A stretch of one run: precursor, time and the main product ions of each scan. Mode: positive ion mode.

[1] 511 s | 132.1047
86.100,79|111.022,16|112.024,10|118.970,9|121.972,8|132.104,100

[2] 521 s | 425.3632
95.085,5|135.119,5|145.144,3|147.116,4|157.102,3|159.120,6|175.116,3|180.989,6|187.152,4|189.170,4|217.198,3|267.016,3|271.242,3|311.122,5|323.276,4|327.270,3|385.901,3|393.349,5|405.388,3|407.362,4|423.367,3|425.362,100

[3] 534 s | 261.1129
111.083,8|129.056,10|167.109,9|174.132,14|175.004,7|183.098,5|184.102,11|194.941,7|203.152,10|222.756,8|225.145,6|228.774,13|234.790,10|241.246,9|243.123,6|244.306,4|259.136,6|261.115,100

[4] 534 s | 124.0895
81.072,7|107.066,8|111.975,7|124.090,100

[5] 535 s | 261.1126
80.112,1|123.042,4|133.945,5|137.097,3|157.103,1|174.807,3|183.098,5|185.102,5|191.143,4|194.913,6|202.159,4|215.179,6|225.154,4|225.909,4|226.112,4|227.160,5|227.216,4|229.051,6|261.113,100

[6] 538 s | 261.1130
113.095,6|137.945,4|149.132,7|159.150,8|161.100,3|184.098,11|225.112,7|232.039,5|233.048,6|258.884,2|261.113,100

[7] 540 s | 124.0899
79.054,5|124.089,100

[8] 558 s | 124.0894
83.058,2|108.936,4|124.089,100

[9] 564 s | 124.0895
104.062,7|115.967,5|124.090,100

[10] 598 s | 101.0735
76.935,25|80.002,51|89.005,74|90.000,32|90.951,22|91.022,36|91.944,27|94.095,38|98.011,100|99.011,41|101.074,32

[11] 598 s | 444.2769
108.068,44|115.042,49|130.161,100|204.932,41|208.117,51|235.006,50|239.975,48|250.937,55|266.913,41|277.015,56|279.000,46|280.849,41|284.886,76|326.931,45|330.824,42|360.811,41|363.774,43|377.813,50|396.874,41|399.071,47|400.858,41|421.869,41

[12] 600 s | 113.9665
79.942,1|90.006,2|90.950,13|93.112,1|99.010,2|99.865,1|100.947,2|105.097,1|105.944,2|106.968,2|108.014,2|108.959,1|111.021,1|113.967,100

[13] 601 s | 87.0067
86.009,66|86.047,17|86.929,10|86.942,12|87.006,100

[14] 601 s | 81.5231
76.517,23|79.020,100|79.031,26|79.082,6|79.278,6|79.521,31

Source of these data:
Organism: Homo sapiens
Acquired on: maXis
Study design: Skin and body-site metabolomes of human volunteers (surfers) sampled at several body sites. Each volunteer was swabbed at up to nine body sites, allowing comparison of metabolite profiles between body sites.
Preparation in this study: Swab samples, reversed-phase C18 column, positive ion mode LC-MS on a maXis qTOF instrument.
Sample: method: C18 column, positive mode, maXis; material: skin swab, hand
Dataset: Surferbiome Morocco
